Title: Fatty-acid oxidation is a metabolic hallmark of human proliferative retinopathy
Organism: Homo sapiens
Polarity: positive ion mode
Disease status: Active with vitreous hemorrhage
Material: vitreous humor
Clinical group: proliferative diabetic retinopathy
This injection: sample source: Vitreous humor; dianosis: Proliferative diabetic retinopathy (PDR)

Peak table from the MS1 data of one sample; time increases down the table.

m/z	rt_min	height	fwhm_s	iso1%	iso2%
116.053	1.76	1.1e6	6	-	-
327.078	1.76	5.4e5	4	-	-
221.117	1.76	3.4e5	5	-	-
353.138	1.76	3.4e5	3	-	-
271.227	1.76	3.2e5	4	-	-
339.289	1.76	2.8e5	6	-	-
156.138	1.76	2.7e5	10	-	-
297.279	1.76	2.5e5	6	-	-
295.263	1.76	2.3e5	7	-	-
397.331	1.76	2.1e5	5	-	-
309.279	1.76	1.9e5	9	-	-
505.183	1.76	1.8e5	3	-	-
327.253	1.76	1.8e5	12	-	-
528.223	1.76	1.7e5	4	-	-
562.322	1.76	1.6e5	4	-	-
88.021	1.76	1.5e5	5	-	-
251.237	1.76	1.3e5	7	-	-
125.132	1.76	1.3e5	6	-	-
297.058	1.76	1.2e5	3	-	-
535.399	1.76	9.9e4	5	-	-
306.264	1.76	9.8e4	2	-	-
463.341	1.76	9.7e4	4	-	-
123.080	1.77	1.3e6	5	-	-
578.259	1.77	6.4e5	6	34	-
446.238	1.77	5.9e5	5	25	-
255.232	1.77	5.9e5	5	-	-
378.212	1.77	5.8e5	6	-	-
504.280	1.77	4.7e5	5	-	-
174.128	1.77	3.9e5	4	-	-
267.232	1.77	3.4e5	8	-	-
277.180	1.77	2.4e5	10	-	-
254.211	1.77	1.9e5	7	-	-
553.390	1.77	1.6e5	4	-	-
225.221	1.77	1.6e5	12	-	-
193.195	1.77	1.6e5	8	-	-
314.269	1.77	1.6e5	3	-	-
285.221	1.77	1.2e5	3	-	-
411.310	1.77	1.2e5	5	-	-
243.195	1.77	1.2e5	3	-	-
395.316	1.77	1.2e5	6	-	-
207.211	1.77	1.1e5	7	-	-
311.128	1.78	1.5e6	4	18	-
269.247	1.78	1.4e6	4	17	-
442.171	1.78	1.2e6	4	23	-
297.242	1.78	8.0e5	10	22	-
281.102	1.78	6.6e5	6	16	-
273.185	1.78	3.6e5	4	-	-
293.117	1.78	3.6e5	6	-	-
105.033	1.78	3.1e5	6	-	-
408.295	1.78	2.6e5	5	-	-
237.221	1.78	2.1e5	7	-	-
425.144	1.78	2.0e5	4	-	-
307.263	1.78	1.9e5	9	-	-
305.247	1.78	1.8e5	8	-	-
293.247	1.78	1.7e5	8	-	-
303.232	1.78	1.6e5	7	-	-
367.284	1.78	1.5e5	5	-	-
239.237	1.78	1.3e5	9	-	-
273.221	1.78	1.3e5	8	-	-
218.110	1.78	1.2e5	3	-	-
393.300	1.78	1.1e5	5	-	-
179.179	1.78	1.1e5	7	-	-
381.300	1.78	9.9e4	3	-	-
353.305	1.78	9.6e4	4	-	-
241.216	1.78	7.9e5	5	17	-
149.060	1.78	6.4e5	4	-	-
253.216	1.78	5.9e5	6	-	-
206.154	1.78	4.4e5	4	-	-
277.216	1.78	4.3e5	10	24	-
239.200	1.78	4.3e5	8	-	-
734.276	1.78	3.1e5	5	44	-
235.206	1.78	2.8e5	8	-	-
177.055	1.78	2.6e5	5	-	-
337.273	1.78	2.2e5	8	-	-
183.174	1.78	2.1e5	6	-	-
211.206	1.78	1.6e5	9	-	-
233.226	1.78	1.6e5	4	-	-
370.150	1.78	1.5e5	3	-	-
157.122	1.78	1.4e5	13	-	-
338.342	1.78	1.4e5	3	-	-
287.237	1.78	1.4e5	4	-	-
261.221	1.78	1.1e5	4	-	-
155.143	1.78	1.1e5	8	-	-
739.232	1.78	9.5e4	2	-	-
295.227	1.79	1.3e6	5	21	-
167.034	1.79	6.6e5	4	-	-
163.039	1.79	5.7e5	4	-	-
430.243	1.79	4.5e5	6	-	-
137.132	1.79	3.4e5	11	-	-
127.112	1.79	3.3e5	19	-	-
386.232	1.79	3.1e5	3	-	-
355.284	1.79	3.0e5	4	-	-
283.227	1.79	2.4e5	7	-	-
223.206	1.79	2.1e5	8	-	-
485.238	1.79	1.8e5	5	-	-
195.174	1.79	1.8e5	9	-	-
291.232	1.79	1.7e5	7	-	-
323.258	1.79	1.7e5	8	-	-
271.206	1.79	1.6e5	5	-	-
365.305	1.79	1.6e5	6	-	-
